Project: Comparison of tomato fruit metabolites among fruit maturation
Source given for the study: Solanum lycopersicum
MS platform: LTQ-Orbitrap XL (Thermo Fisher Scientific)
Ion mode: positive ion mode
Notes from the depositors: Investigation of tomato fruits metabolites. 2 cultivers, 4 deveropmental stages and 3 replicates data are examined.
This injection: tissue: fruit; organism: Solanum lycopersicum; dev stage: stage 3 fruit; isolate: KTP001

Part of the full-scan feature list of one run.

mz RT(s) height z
275.200 1646 1.3e5 1
558.291 1646 8.4e4 1
578.121 1646 4.0e4 -
153.018 1647 1.1e5 -
184.515 1647 5.1e4 -
357.028 1650 9.6e4 -
199.311 1652 1.1e5 -
274.071 1652 1.0e5 -
273.052 1652 9.0e4 -
273.044 1652 7.3e4 -
578.057 1652 5.6e4 -
273.122 1652 5.4e4 -
577.887 1652 5.2e4 -
273.120 1652 5.0e4 -
273.138 1652 4.6e4 -
578.086 1652 3.9e4 -
577.926 1652 3.8e4 -
190.092 1652 3.4e4 -
273.087 1653 2.5e5 1
273.063 1653 2.1e5 -
273.105 1653 9.0e4 -
578.103 1653 6.8e4 -
190.083 1653 4.7e4 -
457.083 1653 3.6e4 -
153.018 1654 2.8e5 1
569.102 1654 2.5e5 1
327.064 1654 9.7e4 -
578.017 1654 4.9e4 -
472.247 1654 3.8e4 -
577.959 1654 3.6e4 -
274.084 1656 1.4e5 -
578.115 1656 8.4e4 -
369.025 1656 7.3e4 -
190.057 1656 6.7e4 -
190.067 1656 6.5e4 -
190.061 1656 6.5e4 -
190.071 1656 6.3e4 -
578.175 1656 6.2e4 -
190.053 1656 6.2e4 -
190.075 1656 5.8e4 -
190.048 1656 5.6e4 -
190.079 1656 5.3e4 -
190.037 1656 5.0e4 -
599.064 1656 4.6e4 -
190.087 1656 4.1e4 -
176.528 1656 4.0e4 -
190.027 1656 3.4e4 -
147.044 1657 2.3e5 1
341.051 1657 6.4e4 -
190.051 1657 6.2e4 -
190.064 1657 5.9e4 -
190.045 1657 5.7e4 -
190.041 1657 5.4e4 -
190.033 1657 4.5e4 -
198.508 1657 3.4e4 -
273.060 1658 2.2e5 1
273.093 1658 1.7e5 1
273.117 1658 9.0e4 -
273.034 1658 8.8e4 2
273.032 1658 7.5e4 2
578.316 1658 6.1e4 -
273.017 1658 5.6e4 -
273.130 1658 5.5e4 -
273.135 1658 5.2e4 -
578.137 1658 4.8e4 -
197.042 1658 4.6e4 -
578.227 1658 4.1e4 -
274.126 1658 4.1e4 -
273.173 1658 3.9e4 -
273.162 1658 3.4e4 -
199.306 1660 1.0e5 -
578.217 1660 4.6e4 -
598.056 1660 4.4e4 -
273.141 1660 4.2e4 -
343.039 1661 5.7e4 -
185.534 1661 4.6e4 -
327.078 1661 3.5e4 -
273.012 1661 3.4e4 -
578.073 1663 5.1e4 -
198.503 1663 3.8e4 -
577.936 1666 4.1e4 -
327.067 1667 7.0e4 -
577.851 1667 4.7e4 -
327.059 1669 4.8e4 -
577.790 1669 3.4e4 -
118.086 1672 3.9e4 -
577.613 1672 3.5e4 -
178.036 1674 4.4e4 -
578.033 1677 4.6e4 -
110.020 1677 4.4e4 -
199.308 1681 6.7e4 -
113.133 1683 7.8e4 -
171.102 1683 6.9e4 -
542.259 1683 5.5e4 -
578.165 1683 4.1e4 -
578.135 1683 3.7e4 -
199.304 1684 6.9e4 -
110.060 1684 5.4e4 -
235.176 1686 5.0e4 -
274.165 1686 4.0e4 -
578.365 1688 3.7e4 -
327.053 1690 4.6e4 -
257.222 1690 3.7e4 -
578.412 1692 3.5e4 -
122.096 1694 2.0e5 -
362.217 1694 5.0e4 -
155.107 1696 7.4e4 -
306.191 1696 4.5e4 -
303.086 1701 9.6e4 1
327.045 1705 6.3e4 -
578.097 1705 3.7e4 -
578.078 1707 3.6e4 -
214.180 1709 1.1e5 1
332.207 1711 4.5e4 -
577.968 1713 3.8e4 -
420.259 1713 3.6e4 -
578.010 1715 4.1e4 -
195.088 1718 2.3e5 -
199.301 1718 6.8e4 -
577.951 1726 4.2e4 -
578.050 1726 3.8e4 -
246.170 1726 3.7e4 -
235.184 1728 6.0e4 -
327.060 1728 5.7e4 -
195.088 1732 2.3e5 -
207.159 1732 4.3e4 -
578.161 1732 4.0e4 -
107.070 1732 4.0e4 -
346.222 1734 6.0e4 -
578.116 1734 4.8e4 -
408.259 1737 4.1e4 -
172.153 1739 5.0e4 -
578.041 1739 3.8e4 -
304.175 1739 3.5e4 -
327.055 1741 6.2e4 -
376.233 1745 4.5e4 -
246.152 1745 4.0e4 -
578.125 1745 3.6e4 -
262.165 1745 3.6e4 -
316.212 1745 3.6e4 -
125.986 1747 9.9e4 -
578.016 1749 4.1e4 -
199.298 1754 8.5e4 -
327.067 1754 5.2e4 -
578.062 1756 3.5e4 -
102.128 1762 5.4e4 -
290.196 1762 5.3e4 -
274.201 1762 5.0e4 -
436.342 1762 4.8e4 -
318.227 1762 4.4e4 -
123.080 1764 1.4e5 1
183.102 1764 7.5e4 -
318.191 1766 6.4e4 1
121.101 1766 3.7e4 -
360.238 1766 3.4e4 -
327.071 1768 6.8e4 -
235.184 1768 6.6e4 -
235.176 1768 5.8e4 -
302.196 1768 5.1e4 -
578.088 1768 4.5e4 -
578.077 1768 3.5e4 -
327.082 1770 4.5e4 -
235.175 1771 4.1e4 -
327.076 1773 5.0e4 -
352.233 1773 4.7e4 -
390.249 1773 4.2e4 -
199.294 1775 6.4e4 -
348.202 1775 3.4e4 -
226.180 1777 2.3e5 1
578.094 1777 4.7e4 -
244.191 1779 3.0e5 1
235.186 1781 4.4e4 -
327.065 1787 5.2e4 -
577.956 1788 4.6e4 -
577.869 1788 4.0e4 -
577.987 1792 4.0e4 -
404.264 1792 3.9e4 -
195.088 1794 2.5e5 -
167.013 1794 7.6e4 -
199.289 1794 6.5e4 -
237.187 1794 5.9e4 -
327.048 1798 3.5e4 -
158.154 1800 5.4e4 -
578.017 1800 3.7e4 -
577.894 1802 3.4e4 3
578.127 1807 4.4e4 -
578.065 1807 3.4e4 -
327.054 1809 4.7e4 -
294.264 1811 2.6e5 1
115.112 1811 5.3e4 -
173.154 1813 1.4e5 -
266.233 1813 1.3e5 1
371.316 1813 6.1e4 -
199.286 1817 6.7e4 -
577.791 1817 3.9e4 -
327.071 1820 5.1e4 -
241.143 1820 4.1e4 -
577.877 1824 4.2e4 -
578.018 1824 3.6e4 -
199.283 1826 7.2e4 -
